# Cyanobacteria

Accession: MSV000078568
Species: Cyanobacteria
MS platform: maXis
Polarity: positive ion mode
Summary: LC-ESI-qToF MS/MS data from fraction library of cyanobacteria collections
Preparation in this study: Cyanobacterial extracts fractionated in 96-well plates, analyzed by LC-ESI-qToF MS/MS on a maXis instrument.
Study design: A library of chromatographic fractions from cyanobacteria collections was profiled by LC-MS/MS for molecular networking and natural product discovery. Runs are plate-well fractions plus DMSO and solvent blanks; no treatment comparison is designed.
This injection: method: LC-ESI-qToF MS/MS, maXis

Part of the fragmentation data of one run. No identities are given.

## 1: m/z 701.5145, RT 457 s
| mass/charge | I(rel) |
| ----- | ----- |
| 198.074 | 11 |
| 221.935 | 11 |
| 245.130 | 10 |
| 335.238 | 11 |
| 403.061 | 12 |
| 410.216 | 10 |
| 470.257 | 13 |
| 644.192 | 13 |
| 658.270 | 11 |
| 701.520 | 100 |

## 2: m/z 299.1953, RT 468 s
| mass/charge | I(rel) |
| ----- | ----- |
| 180.000 | 7 |
| 195.141 | 7 |
| 213.859 | 7 |
| 219.209 | 7 |
| 238.228 | 10 |
| 257.251 | 9 |
| 271.123 | 7 |
| 297.242 | 8 |
| 297.358 | 7 |
| 299.196 | 100 |

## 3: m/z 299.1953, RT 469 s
| mass/charge | I(rel) |
| ----- | ----- |
| 139.113 | 9 |
| 149.132 | 4 |
| 163.148 | 5 |
| 186.922 | 4 |
| 219.211 | 6 |
| 220.213 | 5 |
| 237.220 | 6 |
| 258.277 | 5 |
| 264.162 | 4 |
| 299.196 | 100 |

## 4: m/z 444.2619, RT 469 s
| mass/charge | I(rel) |
| ----- | ----- |
| 135.112 | 11 |
| 292.195 | 10 |
| 318.234 | 10 |
| 326.149 | 10 |
| 338.686 | 11 |
| 410.236 | 13 |
| 414.824 | 11 |
| 429.243 | 11 |
| 439.918 | 11 |
| 444.263 | 100 |

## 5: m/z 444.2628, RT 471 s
| mass/charge | I(rel) |
| ----- | ----- |
| 204.096 | 5 |
| 280.163 | 7 |
| 347.251 | 5 |
| 374.894 | 6 |
| 380.902 | 5 |
| 406.945 | 5 |
| 409.369 | 5 |
| 442.285 | 8 |
| 442.328 | 6 |
| 444.263 | 100 |

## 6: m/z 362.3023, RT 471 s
| mass/charge | I(rel) |
| ----- | ----- |
| 183.032 | 7 |
| 221.230 | 6 |
| 225.050 | 8 |
| 226.947 | 15 |
| 233.156 | 9 |
| 247.012 | 7 |
| 255.158 | 6 |
| 291.196 | 9 |
| 340.245 | 8 |
| 362.301 | 100 |

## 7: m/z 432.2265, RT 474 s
| mass/charge | I(rel) |
| ----- | ----- |
| 154.055 | 6 |
| 226.948 | 7 |
| 261.147 | 7 |
| 285.734 | 6 |
| 353.260 | 9 |
| 362.184 | 6 |
| 381.673 | 8 |
| 393.371 | 8 |
| 396.250 | 6 |
| 432.228 | 100 |

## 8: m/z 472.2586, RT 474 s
| mass/charge | I(rel) |
| ----- | ----- |
| 97.104 | 7 |
| 99.069 | 9 |
| 105.070 | 7 |
| 180.792 | 8 |
| 193.111 | 8 |
| 243.134 | 8 |
| 350.766 | 9 |
| 438.263 | 8 |
| 470.460 | 10 |
| 472.260 | 100 |

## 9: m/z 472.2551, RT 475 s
| mass/charge | I(rel) |
| ----- | ----- |
| 251.131 | 8 |
| 337.092 | 8 |
| 353.264 | 11 |
| 359.259 | 7 |
| 395.319 | 9 |
| 402.889 | 7 |
| 418.656 | 7 |
| 470.323 | 10 |
| 470.384 | 7 |
| 472.258 | 100 |

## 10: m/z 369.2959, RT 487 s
| mass/charge | I(rel) |
| ----- | ----- |
| 198.150 | 2 |
| 282.180 | 4 |
| 300.188 | 3 |
| 303.263 | 3 |
| 317.199 | 4 |
| 327.225 | 4 |
| 345.241 | 5 |
| 367.187 | 3 |
| 367.273 | 4 |
| 369.299 | 100 |

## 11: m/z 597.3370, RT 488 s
| mass/charge | I(rel) |
| ----- | ----- |
| 158.834 | 10 |
| 175.134 | 11 |
| 246.085 | 9 |
| 349.185 | 8 |
| 372.260 | 9 |
| 562.386 | 8 |
| 594.306 | 10 |
| 594.358 | 10 |
| 595.303 | 12 |
| 597.341 | 100 |

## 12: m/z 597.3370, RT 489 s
| mass/charge | I(rel) |
| ----- | ----- |
| 299.097 | 5 |
| 356.224 | 5 |
| 525.244 | 4 |
| 578.388 | 5 |
| 589.478 | 5 |
| 593.369 | 6 |
| 594.293 | 15 |
| 594.389 | 5 |
| 595.289 | 6 |
| 597.337 | 100 |

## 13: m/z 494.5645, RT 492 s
| mass/charge | I(rel) |
| ----- | ----- |
| 158.959 | 15 |
| 159.138 | 8 |
| 223.111 | 8 |
| 286.154 | 8 |
| 288.922 | 26 |
| 309.148 | 8 |
| 328.239 | 8 |
| 354.679 | 8 |
| 448.825 | 8 |
| 494.564 | 100 |

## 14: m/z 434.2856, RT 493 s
| mass/charge | I(rel) |
| ----- | ----- |
| 140.054 | 4 |
| 227.961 | 3 |
| 292.699 | 4 |
| 307.153 | 4 |
| 322.395 | 4 |
| 421.800 | 3 |
| 431.270 | 4 |
| 431.406 | 3 |
| 432.227 | 46 |
| 434.286 | 100 |

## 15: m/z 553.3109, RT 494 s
| mass/charge | I(rel) |
| ----- | ----- |
| 165.130 | 11 |
| 190.029 | 10 |
| 197.052 | 11 |
| 292.093 | 10 |
| 417.143 | 13 |
| 432.287 | 10 |
| 499.314 | 9 |
| 505.250 | 13 |
| 534.350 | 9 |
| 553.312 | 100 |

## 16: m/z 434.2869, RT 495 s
| mass/charge | I(rel) |
| ----- | ----- |
| 162.961 | 3 |
| 226.947 | 4 |
| 315.161 | 4 |
| 338.244 | 3 |
| 367.271 | 4 |
| 371.788 | 3 |
| 387.715 | 3 |
| 401.253 | 3 |
| 432.226 | 57 |
| 434.288 | 100 |

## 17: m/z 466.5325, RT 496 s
| mass/charge | I(rel) |
| ----- | ----- |
| 176.985 | 9 |
| 243.935 | 8 |
| 270.246 | 11 |
| 285.115 | 7 |
| 312.027 | 7 |
| 328.917 | 8 |
| 399.862 | 8 |
| 435.725 | 8 |
| 463.306 | 8 |
| 466.533 | 100 |

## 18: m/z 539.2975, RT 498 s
| mass/charge | I(rel) |
| ----- | ----- |
| 91.059 | 11 |
| 96.046 | 9 |
| 135.084 | 10 |
| 235.132 | 10 |
| 278.178 | 9 |
| 472.771 | 9 |
| 499.349 | 9 |
| 507.496 | 12 |
| 536.580 | 11 |
| 539.296 | 100 |

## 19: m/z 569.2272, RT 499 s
| mass/charge | I(rel) |
| ----- | ----- |
| 226.952 | 9 |
| 362.925 | 15 |
| 372.253 | 6 |
| 430.916 | 6 |
| 495.235 | 7 |
| 504.360 | 6 |
| 506.929 | 6 |
| 511.366 | 6 |
| 567.138 | 6 |
| 569.231 | 100 |

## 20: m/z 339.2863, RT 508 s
| mass/charge | I(rel) |
| ----- | ----- |
| 173.020 | 4 |
| 215.136 | 4 |
| 242.080 | 4 |
| 247.119 | 4 |
| 257.931 | 3 |
| 277.014 | 3 |
| 293.169 | 3 |
| 300.041 | 3 |
| 309.208 | 4 |
| 339.288 | 100 |

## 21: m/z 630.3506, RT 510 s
| mass/charge | I(rel) |
| ----- | ----- |
| 226.950 | 9 |
| 279.238 | 8 |
| 362.199 | 8 |
| 366.205 | 13 |
| 402.180 | 19 |
| 529.234 | 8 |
| 544.849 | 8 |
| 628.317 | 17 |
| 628.410 | 19 |
| 630.352 | 100 |

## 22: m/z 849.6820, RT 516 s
| mass/charge | I(rel) |
| ----- | ----- |
| 214.180 | 14 |
| 215.183 | 10 |
| 226.955 | 11 |
| 270.252 | 13 |
| 436.339 | 100 |
| 437.340 | 16 |
| 438.346 | 17 |
| 507.144 | 11 |
| 670.379 | 9 |
| 846.432 | 9 |

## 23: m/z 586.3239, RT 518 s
| mass/charge | I(rel) |
| ----- | ----- |
| 197.021 | 11 |
| 197.063 | 12 |
| 259.169 | 10 |
| 379.912 | 14 |
| 430.210 | 56 |
| 431.207 | 22 |
| 432.206 | 49 |
| 549.353 | 12 |
| 582.731 | 14 |
| 586.321 | 100 |

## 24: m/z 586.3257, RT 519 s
| mass/charge | I(rel) |
| ----- | ----- |
| 228.020 | 4 |
| 430.207 | 11 |
| 431.220 | 7 |
| 432.213 | 6 |
| 433.210 | 6 |
| 489.313 | 5 |
| 493.106 | 4 |
| 509.701 | 4 |
| 584.443 | 4 |
| 586.324 | 100 |

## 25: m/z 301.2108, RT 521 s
| mass/charge | I(rel) |
| ----- | ----- |
| 141.156 | 5 |
| 166.168 | 5 |
| 221.224 | 7 |
| 239.236 | 6 |
| 240.238 | 14 |
| 257.250 | 29 |
| 258.250 | 52 |
| 259.259 | 9 |
| 276.261 | 5 |
| 301.212 | 100 |

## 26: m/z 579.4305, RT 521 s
| mass/charge | I(rel) |
| ----- | ----- |
| 174.056 | 9 |
| 270.252 | 8 |
| 291.063 | 7 |
| 301.212 | 100 |
| 302.214 | 19 |
| 319.133 | 8 |
| 319.234 | 8 |
| 391.218 | 8 |
| 454.471 | 8 |
| 579.434 | 87 |

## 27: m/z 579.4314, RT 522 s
| mass/charge | I(rel) |
| ----- | ----- |
| 301.211 | 100 |
| 302.215 | 24 |
| 334.088 | 9 |
| 576.350 | 8 |
| 577.352 | 6 |
| 579.432 | 95 |

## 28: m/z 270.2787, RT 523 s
| mass/charge | I(rel) |
| ----- | ----- |
| 125.128 | 6 |
| 169.108 | 6 |
| 183.860 | 6 |
| 205.195 | 6 |
| 207.207 | 5 |
| 215.197 | 5 |
| 223.096 | 7 |
| 239.104 | 5 |
| 254.138 | 5 |
| 270.280 | 100 |

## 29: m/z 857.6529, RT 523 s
| mass/charge | I(rel) |
| ----- | ----- |
| 301.212 | 100 |
| 302.216 | 18 |
| 303.215 | 7 |
| 335.088 | 5 |
| 445.172 | 5 |
| 450.428 | 5 |
| 566.295 | 5 |
| 579.423 | 12 |
| 580.441 | 6 |
| 857.653 | 40 |

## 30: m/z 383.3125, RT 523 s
| mass/charge | I(rel) |
| ----- | ----- |
| 295.195 | 5 |
| 313.204 | 12 |
| 314.203 | 2 |
| 317.199 | 3 |
| 331.216 | 9 |
| 332.217 | 5 |
| 349.215 | 3 |
| 360.251 | 2 |
| 381.296 | 5 |
| 383.312 | 100 |

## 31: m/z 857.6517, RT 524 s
| mass/charge | I(rel) |
| ----- | ----- |
| 216.027 | 11 |
| 295.177 | 11 |
| 301.211 | 100 |
| 302.214 | 24 |
| 397.263 | 12 |
| 436.341 | 13 |
| 576.527 | 10 |
| 582.823 | 11 |
| 596.528 | 11 |
| 857.656 | 34 |

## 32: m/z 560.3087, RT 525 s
| mass/charge | I(rel) |
| ----- | ----- |
| 301.212 | 100 |
| 302.214 | 19 |
| 306.203 | 35 |
| 307.209 | 8 |
| 560.309 | 11 |

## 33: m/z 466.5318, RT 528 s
| mass/charge | I(rel) |
| ----- | ----- |
| 109.104 | 3 |
| 183.057 | 3 |
| 257.244 | 3 |
| 293.230 | 3 |
| 337.687 | 4 |
| 341.082 | 4 |
| 400.714 | 4 |
| 401.262 | 3 |
| 413.337 | 4 |
| 466.534 | 100 |

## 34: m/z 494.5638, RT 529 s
| mass/charge | I(rel) |
| ----- | ----- |
| 109.065 | 10 |
| 156.136 | 12 |
| 212.162 | 10 |
| 253.201 | 9 |
| 290.258 | 9 |
| 321.283 | 27 |
| 444.381 | 96 |
| 445.386 | 36 |
| 477.407 | 9 |
| 494.565 | 100 |

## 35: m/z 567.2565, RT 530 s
| mass/charge | I(rel) |
| ----- | ----- |
| 210.768 | 8 |
| 294.940 | 8 |
| 387.185 | 8 |
| 396.339 | 8 |
| 467.313 | 8 |
| 494.221 | 9 |
| 495.236 | 10 |
| 564.356 | 11 |
| 565.360 | 13 |
| 567.259 | 100 |

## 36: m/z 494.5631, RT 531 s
| mass/charge | I(rel) |
| ----- | ----- |
| 156.134 | 7 |
| 252.194 | 10 |
| 253.197 | 7 |
| 288.275 | 6 |
| 289.252 | 26 |
| 357.145 | 6 |
| 444.379 | 48 |
| 445.385 | 24 |
| 446.392 | 8 |
| 494.564 | 100 |

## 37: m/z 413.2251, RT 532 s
| mass/charge | I(rel) |
| ----- | ----- |
| 135.054 | 6 |
| 156.139 | 7 |
| 172.118 | 6 |
| 183.051 | 7 |
| 193.056 | 6 |
| 214.195 | 6 |
| 301.215 | 23 |
| 302.213 | 8 |
| 410.266 | 6 |
| 413.227 | 100 |

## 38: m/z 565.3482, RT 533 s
| mass/charge | I(rel) |
| ----- | ----- |
| 145.065 | 9 |
| 284.293 | 39 |
| 285.300 | 14 |
| 306.206 | 11 |
| 337.227 | 9 |
| 521.363 | 12 |
| 533.337 | 10 |
| 562.341 | 9 |
| 563.358 | 11 |
| 565.349 | 100 |

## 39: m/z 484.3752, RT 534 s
| mass/charge | I(rel) |
| ----- | ----- |
| 234.149 | 29 |
| 363.652 | 4 |
| 370.189 | 4 |
| 405.221 | 4 |
| 409.285 | 4 |
| 419.181 | 4 |
| 434.305 | 4 |
| 481.313 | 4 |
| 482.549 | 4 |
| 484.377 | 100 |

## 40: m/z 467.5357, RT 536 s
| mass/charge | I(rel) |
| ----- | ----- |
| 175.965 | 11 |
| 226.959 | 10 |
| 227.154 | 12 |
| 266.088 | 12 |
| 290.283 | 10 |
| 407.697 | 15 |
| 446.389 | 32 |
| 447.392 | 10 |
| 465.260 | 16 |
| 467.538 | 100 |

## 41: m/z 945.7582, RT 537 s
| mass/charge | I(rel) |
| ----- | ----- |
| 234.147 | 20 |
| 484.377 | 100 |
| 485.380 | 35 |
| 486.382 | 8 |

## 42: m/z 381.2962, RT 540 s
| mass/charge | I(rel) |
| ----- | ----- |
| 57.058 | 6 |
| 149.010 | 6 |
| 295.196 | 14 |
| 313.203 | 11 |
| 317.209 | 6 |
| 331.215 | 22 |
| 332.218 | 7 |
| 349.227 | 7 |
| 379.211 | 6 |
| 381.295 | 100 |

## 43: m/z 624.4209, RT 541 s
| mass/charge | I(rel) |
| ----- | ----- |
| 209.182 | 7 |
| 220.935 | 12 |
| 226.967 | 8 |
| 251.158 | 8 |
| 263.131 | 11 |
| 263.167 | 7 |
| 357.156 | 8 |
| 396.249 | 85 |
| 397.256 | 22 |
| 624.421 | 100 |

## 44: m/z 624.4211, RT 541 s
| mass/charge | I(rel) |
| ----- | ----- |
| 251.162 | 3 |
| 264.146 | 3 |
| 291.168 | 2 |
| 340.352 | 3 |
| 352.900 | 2 |
| 396.249 | 33 |
| 397.252 | 10 |
| 479.301 | 2 |
| 486.858 | 2 |
| 624.423 | 100 |

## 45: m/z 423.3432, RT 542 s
| mass/charge | I(rel) |
| ----- | ----- |
| 232.126 | 10 |
| 288.926 | 11 |
| 290.920 | 10 |
| 295.193 | 18 |
| 296.202 | 12 |
| 313.205 | 16 |
| 331.208 | 20 |
| 413.745 | 12 |
| 421.235 | 15 |
| 423.344 | 100 |

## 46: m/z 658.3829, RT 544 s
| mass/charge | I(rel) |
| ----- | ----- |
| 183.098 | 2 |
| 198.135 | 2 |
| 301.211 | 4 |
| 381.296 | 4 |
| 430.214 | 25 |
| 431.216 | 7 |
| 432.208 | 11 |
| 655.374 | 3 |
| 656.463 | 4 |
| 658.387 | 100 |

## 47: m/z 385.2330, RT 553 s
| mass/charge | I(rel) |
| ----- | ----- |
| 229.974 | 11 |
| 312.685 | 12 |
| 315.229 | 44 |
| 316.237 | 11 |
| 351.123 | 13 |
| 368.340 | 14 |
| 383.282 | 17 |
| 383.320 | 11 |
| 383.438 | 22 |
| 385.235 | 100 |

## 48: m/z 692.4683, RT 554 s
| mass/charge | I(rel) |
| ----- | ----- |
| 207.112 | 9 |
| 249.154 | 7 |
| 257.228 | 8 |
| 288.922 | 7 |
| 294.865 | 8 |
| 392.688 | 7 |
| 430.927 | 7 |
| 443.373 | 8 |
| 664.247 | 8 |
| 692.469 | 100 |

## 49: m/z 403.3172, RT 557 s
| mass/charge | I(rel) |
| ----- | ----- |
| 129.115 | 8 |
| 133.993 | 11 |
| 226.051 | 7 |
| 321.216 | 8 |
| 341.781 | 9 |
| 360.927 | 10 |
| 381.851 | 9 |
| 392.214 | 8 |
| 399.206 | 8 |
| 403.317 | 100 |

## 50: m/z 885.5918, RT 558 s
| mass/charge | I(rel) |
| ----- | ----- |
| 145.183 | 6 |
| 174.933 | 7 |
| 218.041 | 7 |
| 226.951 | 10 |
| 297.306 | 7 |
| 381.295 | 6 |
| 425.823 | 6 |
| 454.291 | 100 |
| 455.297 | 27 |
| 885.587 | 33 |

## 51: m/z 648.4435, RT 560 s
| mass/charge | I(rel) |
| ----- | ----- |
| 147.117 | 6 |
| 213.094 | 7 |
| 226.946 | 13 |
| 270.985 | 6 |
| 430.203 | 8 |
| 431.216 | 7 |
| 645.388 | 9 |
| 645.559 | 7 |
| 646.301 | 12 |
| 648.441 | 100 |

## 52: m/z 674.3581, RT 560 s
| mass/charge | I(rel) |
| ----- | ----- |
| 133.981 | 9 |
| 201.067 | 10 |
| 396.209 | 9 |
| 446.209 | 9 |
| 462.862 | 10 |
| 472.801 | 10 |
| 503.292 | 9 |
| 566.142 | 9 |
| 671.317 | 9 |
| 674.356 | 100 |

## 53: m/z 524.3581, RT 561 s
| mass/charge | I(rel) |
| ----- | ----- |
| 284.181 | 6 |
| 289.246 | 6 |
| 298.918 | 6 |
| 386.234 | 6 |
| 388.934 | 6 |
| 456.832 | 7 |
| 458.757 | 7 |
| 485.899 | 6 |
| 522.598 | 100 |
| 524.363 | 44 |

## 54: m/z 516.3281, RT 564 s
| mass/charge | I(rel) |
| ----- | ----- |
| 206.038 | 13 |
| 219.049 | 20 |
| 219.104 | 8 |
| 243.944 | 11 |
| 250.304 | 8 |
| 274.069 | 56 |
| 451.205 | 9 |
| 498.320 | 9 |
| 499.317 | 9 |
| 516.331 | 100 |

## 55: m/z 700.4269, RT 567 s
| mass/charge | I(rel) |
| ----- | ----- |
| 226.951 | 17 |
| 362.927 | 9 |
| 430.208 | 21 |
| 430.914 | 27 |
| 431.213 | 12 |
| 432.213 | 8 |
| 498.905 | 12 |
| 566.883 | 8 |
| 698.409 | 10 |
| 700.432 | 100 |

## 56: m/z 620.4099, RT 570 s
| mass/charge | I(rel) |
| ----- | ----- |
| 133.084 | 4 |
| 189.129 | 4 |
| 226.951 | 7 |
| 350.854 | 5 |
| 444.067 | 5 |
| 592.229 | 4 |
| 617.427 | 10 |
| 617.923 | 6 |
| 618.425 | 9 |
| 620.409 | 100 |

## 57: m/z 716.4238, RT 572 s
| mass/charge | I(rel) |
| ----- | ----- |
| 226.952 | 10 |
| 362.925 | 4 |
| 430.207 | 13 |
| 431.216 | 4 |
| 432.211 | 4 |
| 614.320 | 42 |
| 615.325 | 8 |
| 616.317 | 9 |
| 617.316 | 4 |
| 716.425 | 100 |

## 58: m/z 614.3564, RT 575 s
| mass/charge | I(rel) |
| ----- | ----- |
| 369.217 | 10 |
| 405.854 | 9 |
| 414.859 | 10 |
| 430.215 | 56 |
| 431.218 | 30 |
| 432.202 | 14 |
| 469.472 | 9 |
| 576.892 | 10 |
| 576.925 | 10 |
| 614.358 | 100 |

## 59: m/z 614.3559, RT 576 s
| mass/charge | I(rel) |
| ----- | ----- |
| 430.211 | 10 |
| 431.217 | 3 |
| 432.208 | 4 |
| 433.212 | 3 |
| 576.380 | 2 |
| 576.888 | 2 |
| 577.385 | 2 |
| 584.858 | 2 |
| 595.334 | 2 |
| 614.356 | 100 |

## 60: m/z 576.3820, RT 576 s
| mass/charge | I(rel) |
| ----- | ----- |
| 218.930 | 7 |
| 261.131 | 9 |
| 336.248 | 7 |
| 434.823 | 8 |
| 439.241 | 7 |
| 479.385 | 7 |
| 537.091 | 7 |
| 572.764 | 8 |
| 573.441 | 10 |
| 576.382 | 100 |

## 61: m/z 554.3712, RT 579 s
| mass/charge | I(rel) |
| ----- | ----- |
| 146.116 | 8 |
| 258.897 | 7 |
| 352.900 | 8 |
| 486.878 | 7 |
| 543.898 | 9 |
| 551.312 | 8 |
| 551.588 | 11 |
| 552.393 | 9 |
| 552.560 | 8 |
| 554.374 | 100 |

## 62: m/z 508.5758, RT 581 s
| mass/charge | I(rel) |
| ----- | ----- |
| 167.059 | 8 |
| 177.112 | 7 |
| 231.106 | 8 |
| 232.136 | 11 |
| 256.259 | 7 |
| 306.898 | 8 |
| 371.162 | 14 |
| 395.822 | 8 |
| 480.463 | 9 |
| 508.578 | 100 |

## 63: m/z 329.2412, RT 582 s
| mass/charge | I(rel) |
| ----- | ----- |
| 256.264 | 6 |
| 267.270 | 14 |
| 268.272 | 10 |
| 285.284 | 21 |
| 286.284 | 12 |
| 304.298 | 7 |
| 326.341 | 45 |
| 327.221 | 6 |
| 327.345 | 26 |
| 329.244 | 100 |

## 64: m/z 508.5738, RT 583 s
| mass/charge | I(rel) |
| ----- | ----- |
| 133.089 | 73 |
| 191.910 | 56 |
| 195.099 | 63 |
| 256.262 | 76 |
| 284.295 | 73 |
| 342.183 | 100 |
| 359.210 | 58 |
| 371.164 | 88 |
| 410.309 | 78 |
| 504.545 | 56 |

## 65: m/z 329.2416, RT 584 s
| mass/charge | I(rel) |
| ----- | ----- |
| 125.136 | 4 |
| 267.274 | 4 |
| 268.266 | 5 |
| 285.278 | 14 |
| 286.283 | 21 |
| 295.039 | 3 |
| 326.343 | 7 |
| 327.191 | 4 |
| 327.348 | 18 |
| 329.242 | 100 |

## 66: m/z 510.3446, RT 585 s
| mass/charge | I(rel) |
| ----- | ----- |
| 226.953 | 21 |
| 284.292 | 13 |
| 335.241 | 13 |
| 489.652 | 13 |
| 499.344 | 12 |
| 507.395 | 11 |
| 507.575 | 16 |
| 508.551 | 52 |
| 508.577 | 81 |
| 510.344 | 100 |

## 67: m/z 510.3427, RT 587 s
| mass/charge | I(rel) |
| ----- | ----- |
| 256.270 | 13 |
| 271.336 | 12 |
| 342.252 | 10 |
| 443.163 | 11 |
| 474.331 | 10 |
| 487.906 | 9 |
| 507.344 | 10 |
| 507.880 | 9 |
| 508.576 | 100 |
| 510.349 | 73 |

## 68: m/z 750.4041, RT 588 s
| mass/charge | I(rel) |
| ----- | ----- |
| 226.950 | 11 |
| 327.194 | 9 |
| 653.308 | 8 |
| 693.352 | 11 |
| 694.353 | 9 |
| 696.385 | 12 |
| 709.376 | 100 |
| 710.383 | 78 |
| 711.379 | 74 |
| 712.386 | 24 |

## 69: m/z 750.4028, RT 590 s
| mass/charge | I(rel) |
| ----- | ----- |
| 226.951 | 8 |
| 447.910 | 5 |
| 695.359 | 7 |
| 708.254 | 5 |
| 708.985 | 5 |
| 709.382 | 100 |
| 710.383 | 62 |
| 711.380 | 50 |
| 712.384 | 23 |
| 713.370 | 6 |

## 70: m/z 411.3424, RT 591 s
| mass/charge | I(rel) |
| ----- | ----- |
| 184.038 | 9 |
| 215.145 | 10 |
| 241.191 | 9 |
| 254.995 | 9 |
| 343.125 | 9 |
| 357.231 | 9 |
| 378.211 | 9 |
| 395.346 | 10 |
| 395.809 | 11 |
| 411.345 | 100 |

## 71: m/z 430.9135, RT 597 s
| mass/charge | I(rel) |
| ----- | ----- |
| 158.964 | 16 |
| 182.085 | 18 |
| 226.953 | 100 |
| 228.948 | 10 |
| 252.874 | 8 |
| 294.940 | 9 |
| 320.859 | 11 |
| 334.258 | 8 |
| 372.317 | 8 |
| 411.401 | 9 |

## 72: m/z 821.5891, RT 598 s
| mass/charge | I(rel) |
| ----- | ----- |
| 226.950 | 21 |
| 242.929 | 10 |
| 285.051 | 10 |
| 362.925 | 15 |
| 413.924 | 10 |
| 430.919 | 9 |
| 604.571 | 13 |
| 606.864 | 10 |
| 818.398 | 10 |
| 821.596 | 100 |

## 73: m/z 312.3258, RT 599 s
| mass/charge | I(rel) |
| ----- | ----- |
| 123.132 | 2 |
| 184.895 | 2 |
| 226.956 | 2 |
| 232.883 | 2 |
| 243.270 | 2 |
| 257.257 | 3 |
| 273.028 | 2 |
| 292.920 | 2 |
| 310.141 | 4 |
| 312.327 | 100 |

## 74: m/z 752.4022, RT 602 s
| mass/charge | I(rel) |
| ----- | ----- |
| 301.140 | 10 |
| 413.266 | 100 |
| 414.269 | 32 |
| 415.269 | 8 |
| 693.348 | 4 |
| 709.381 | 55 |
| 710.380 | 31 |
| 711.379 | 37 |
| 712.379 | 15 |
| 713.382 | 8 |

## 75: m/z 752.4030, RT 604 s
| mass/charge | I(rel) |
| ----- | ----- |
| 413.266 | 53 |
| 414.269 | 27 |
| 653.308 | 8 |
| 693.352 | 10 |
| 694.354 | 6 |
| 709.378 | 100 |
| 710.381 | 59 |
| 711.380 | 62 |
| 712.379 | 30 |
| 713.376 | 8 |

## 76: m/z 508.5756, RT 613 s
| mass/charge | I(rel) |
| ----- | ----- |
| 226.950 | 7 |
| 234.056 | 7 |
| 256.263 | 17 |
| 270.312 | 8 |
| 306.893 | 8 |
| 439.150 | 7 |
| 463.818 | 8 |
| 476.808 | 9 |
| 506.799 | 8 |
| 508.576 | 100 |

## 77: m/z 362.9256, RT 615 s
| mass/charge | I(rel) |
| ----- | ----- |
| 90.977 | 9 |
| 158.964 | 69 |
| 220.950 | 7 |
| 226.953 | 100 |
| 252.877 | 7 |
| 293.199 | 6 |
| 306.274 | 7 |
| 360.324 | 33 |
| 361.239 | 6 |
| 361.324 | 32 |

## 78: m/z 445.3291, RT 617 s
| mass/charge | I(rel) |
| ----- | ----- |
| 105.910 | 9 |
| 160.968 | 9 |
| 162.905 | 11 |
| 226.952 | 14 |
| 238.907 | 8 |
| 242.919 | 12 |
| 348.328 | 12 |
| 389.711 | 8 |
| 443.329 | 10 |
| 445.326 | 100 |

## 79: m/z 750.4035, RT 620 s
| mass/charge | I(rel) |
| ----- | ----- |
| 709.381 | 100 |
| 710.385 | 44 |
| 711.380 | 55 |
| 712.382 | 20 |
| 713.389 | 5 |

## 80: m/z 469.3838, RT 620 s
| mass/charge | I(rel) |
| ----- | ----- |
| 200.958 | 5 |
| 243.190 | 5 |
| 270.321 | 5 |
| 283.314 | 5 |
| 296.326 | 5 |
| 436.132 | 5 |
| 466.533 | 38 |
| 467.337 | 6 |
| 467.537 | 33 |
| 469.386 | 100 |

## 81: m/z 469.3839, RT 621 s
| mass/charge | I(rel) |
| ----- | ----- |
| 184.901 | 6 |
| 245.062 | 5 |
| 271.078 | 5 |
| 357.650 | 6 |
| 427.294 | 5 |
| 466.535 | 25 |
| 466.819 | 6 |
| 467.293 | 9 |
| 467.540 | 34 |
| 469.387 | 100 |

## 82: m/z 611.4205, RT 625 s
| mass/charge | I(rel) |
| ----- | ----- |
| 154.200 | 5 |
| 197.117 | 6 |
| 302.203 | 8 |
| 312.249 | 5 |
| 330.243 | 5 |
| 336.913 | 5 |
| 472.910 | 6 |
| 578.359 | 5 |
| 608.748 | 5 |
| 611.422 | 100 |

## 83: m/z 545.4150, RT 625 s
| mass/charge | I(rel) |
| ----- | ----- |
| 98.036 | 5 |
| 214.049 | 4 |
| 227.955 | 5 |
| 269.954 | 5 |
| 277.140 | 5 |
| 286.289 | 5 |
| 293.138 | 10 |
| 459.294 | 6 |
| 511.843 | 7 |
| 545.417 | 100 |

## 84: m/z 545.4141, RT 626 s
| mass/charge | I(rel) |
| ----- | ----- |
| 155.072 | 6 |
| 199.097 | 5 |
| 226.958 | 6 |
| 239.910 | 5 |
| 310.887 | 5 |
| 334.163 | 5 |
| 417.820 | 5 |
| 419.276 | 10 |
| 541.838 | 5 |
| 545.417 | 100 |

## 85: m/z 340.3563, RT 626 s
| mass/charge | I(rel) |
| ----- | ----- |
| 111.078 | 6 |
| 142.120 | 6 |
| 177.165 | 6 |
| 223.244 | 5 |
| 271.326 | 6 |
| 301.362 | 7 |
| 303.306 | 5 |
| 321.318 | 6 |
| 338.340 | 23 |
| 340.357 | 100 |

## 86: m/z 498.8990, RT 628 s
| mass/charge | I(rel) |
| ----- | ----- |
| 158.966 | 26 |
| 184.887 | 15 |
| 226.951 | 100 |
| 320.862 | 14 |
| 362.926 | 27 |
| 388.848 | 11 |
| 430.915 | 13 |
| 495.574 | 43 |
| 496.302 | 11 |
| 496.576 | 29 |

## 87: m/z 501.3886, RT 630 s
| mass/charge | I(rel) |
| ----- | ----- |
| 133.167 | 7 |
| 158.965 | 23 |
| 226.952 | 97 |
| 227.953 | 8 |
| 294.949 | 14 |
| 320.862 | 15 |
| 362.927 | 16 |
| 363.936 | 7 |
| 388.859 | 8 |
| 501.392 | 100 |

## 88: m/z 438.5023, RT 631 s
| mass/charge | I(rel) |
| ----- | ----- |
| 140.146 | 9 |
| 214.247 | 9 |
| 273.159 | 9 |
| 279.098 | 8 |
| 371.158 | 21 |
| 381.396 | 8 |
| 389.166 | 9 |
| 435.351 | 9 |
| 436.219 | 10 |
| 438.500 | 100 |

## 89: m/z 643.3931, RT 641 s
| mass/charge | I(rel) |
| ----- | ----- |
| 226.951 | 8 |
| 261.893 | 7 |
| 436.934 | 7 |
| 611.420 | 11 |
| 633.461 | 7 |
| 639.214 | 9 |
| 640.444 | 91 |
| 640.944 | 100 |
| 641.447 | 41 |
| 643.389 | 9 |

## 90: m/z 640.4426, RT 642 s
| mass/charge | I(rel) |
| ----- | ----- |
| 226.953 | 5 |
| 242.855 | 4 |
| 371.163 | 5 |
| 430.203 | 6 |
| 472.911 | 4 |
| 478.528 | 4 |
| 617.151 | 5 |
| 637.965 | 5 |
| 638.895 | 4 |
| 640.445 | 100 |

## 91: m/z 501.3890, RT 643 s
| mass/charge | I(rel) |
| ----- | ----- |
| 90.991 | 8 |
| 158.965 | 14 |
| 184.888 | 16 |
| 226.952 | 85 |
| 227.963 | 7 |
| 252.872 | 10 |
| 362.927 | 15 |
| 430.917 | 8 |
| 499.363 | 9 |
| 501.393 | 100 |

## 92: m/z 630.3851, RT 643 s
| mass/charge | I(rel) |
| ----- | ----- |
| 158.966 | 18 |
| 226.954 | 37 |
| 362.922 | 19 |
| 394.234 | 26 |
| 430.210 | 52 |
| 430.918 | 19 |
| 431.216 | 30 |
| 432.206 | 15 |
| 626.680 | 15 |
| 630.391 | 100 |

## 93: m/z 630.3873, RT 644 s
| mass/charge | I(rel) |
| ----- | ----- |
| 158.963 | 12 |
| 184.893 | 10 |
| 226.952 | 42 |
| 294.951 | 10 |
| 327.907 | 10 |
| 362.928 | 16 |
| 430.212 | 34 |
| 430.914 | 12 |
| 432.212 | 18 |
| 630.390 | 100 |

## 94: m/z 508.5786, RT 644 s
| mass/charge | I(rel) |
| ----- | ----- |
| 226.952 | 7 |
| 257.258 | 5 |
| 270.307 | 6 |
| 306.812 | 6 |
| 306.895 | 5 |
| 314.254 | 6 |
| 371.165 | 8 |
| 469.817 | 6 |
| 506.558 | 22 |
| 508.580 | 100 |

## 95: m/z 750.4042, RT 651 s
| mass/charge | I(rel) |
| ----- | ----- |
| 158.965 | 7 |
| 226.951 | 9 |
| 362.922 | 5 |
| 695.347 | 8 |
| 709.383 | 100 |
| 710.387 | 40 |
| 711.380 | 49 |
| 712.378 | 19 |
| 747.819 | 5 |

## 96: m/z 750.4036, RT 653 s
| mass/charge | I(rel) |
| ----- | ----- |
| 226.952 | 6 |
| 362.927 | 8 |
| 694.346 | 6 |
| 709.381 | 100 |
| 710.388 | 71 |
| 711.381 | 50 |
| 712.386 | 33 |
| 713.390 | 8 |
| 746.847 | 6 |
| 750.410 | 5 |

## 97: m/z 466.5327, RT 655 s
| mass/charge | I(rel) |
| ----- | ----- |
| 96.028 | 10 |
| 226.955 | 27 |
| 329.246 | 9 |
| 362.922 | 11 |
| 421.356 | 10 |
| 463.284 | 11 |
| 464.287 | 8 |
| 464.520 | 15 |
| 464.551 | 10 |
| 466.535 | 100 |

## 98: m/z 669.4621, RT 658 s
| mass/charge | I(rel) |
| ----- | ----- |
| 158.966 | 19 |
| 184.893 | 10 |
| 226.950 | 51 |
| 362.929 | 24 |
| 381.199 | 11 |
| 430.918 | 10 |
| 498.902 | 24 |
| 566.887 | 11 |
| 667.509 | 11 |
| 669.465 | 100 |

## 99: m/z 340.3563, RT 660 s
| mass/charge | I(rel) |
| ----- | ----- |
| 102.089 | 6 |
| 190.072 | 6 |
| 214.212 | 5 |
| 233.943 | 5 |
| 248.290 | 5 |
| 273.178 | 6 |
| 322.319 | 5 |
| 327.997 | 5 |
| 338.343 | 9 |
| 340.358 | 100 |

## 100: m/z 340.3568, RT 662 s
| mass/charge | I(rel) |
| ----- | ----- |
| 102.092 | 6 |
| 133.979 | 7 |
| 144.134 | 6 |
| 198.197 | 8 |
| 206.057 | 7 |
| 298.299 | 5 |
| 321.308 | 5 |
| 338.348 | 10 |
| 340.355 | 100 |
